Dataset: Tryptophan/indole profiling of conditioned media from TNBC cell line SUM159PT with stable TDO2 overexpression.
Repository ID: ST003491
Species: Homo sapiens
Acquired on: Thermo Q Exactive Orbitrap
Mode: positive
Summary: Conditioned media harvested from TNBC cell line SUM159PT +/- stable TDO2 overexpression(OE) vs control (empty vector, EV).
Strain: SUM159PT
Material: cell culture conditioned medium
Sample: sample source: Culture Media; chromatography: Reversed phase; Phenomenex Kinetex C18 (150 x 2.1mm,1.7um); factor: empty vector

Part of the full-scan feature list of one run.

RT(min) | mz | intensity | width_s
1.44 | 267.097 | 2.5e5 | 3
1.44 | 120.044 | 8.1e4 | 3
1.44 | 237.086 | 5.7e4 | 2
1.44 | 199.996 | 1.7e4 | 28
1.44 | 118.082 | 1.0e4 | 2
1.46 | 125.082 | 1.2e4 | 4
1.46 | 110.060 | 1.1e4 | 2
1.46 | 257.041 | 1.9e4 | 2
1.46 | 194.096 | 1.7e4 | 14
1.46 | 103.032 | 1.5e4 | 11
1.46 | 86.079 | 1.3e4 | 9
1.46 | 139.976 | 9.7e3 | 4
1.47 | 200.145 | 1.1e5 | 2
1.47 | 268.117 | 3.8e4 | 2
1.47 | 262.201 | 2.6e4 | 2
1.47 | 164.995 | 2.1e4 | 14
1.47 | 192.990 | 1.9e4 | 10
1.47 | 117.074 | 1.4e4 | 11
1.47 | 216.018 | 1.4e4 | 3
1.47 | 365.883 | 1.3e4 | 4
1.47 | 141.006 | 1.1e4 | 3
1.48 | 199.988 | 3.8e5 | 48
1.48 | 186.956 | 2.5e5 | 44
1.48 | 128.951 | 2.3e5 | 51
1.48 | 221.092 | 1.5e5 | 3
1.48 | 94.546 | 8.2e4 | 5
1.48 | 97.040 | 2.6e4 | 43
1.48 | 176.030 | 1.7e4 | 12
1.48 | 144.138 | 1.3e4 | 10
1.48 | 107.529 | 1.2e4 | 6
1.48 | 117.102 | 1.2e4 | 4
1.48 | 172.097 | 1.2e4 | 4
1.48 | 141.054 | 1.2e4 | 7
1.49 | 295.128 | 5.2e4 | 2
1.49 | 194.048 | 2.8e4 | 3
1.50 | 165.031 | 1.4e5 | 2
1.51 | 176.972 | 1.2e5 | 34
1.51 | 449.169 | 9.0e4 | 2
1.51 | 130.065 | 1.7e4 | 4
1.51 | 146.961 | 1.6e4 | 13
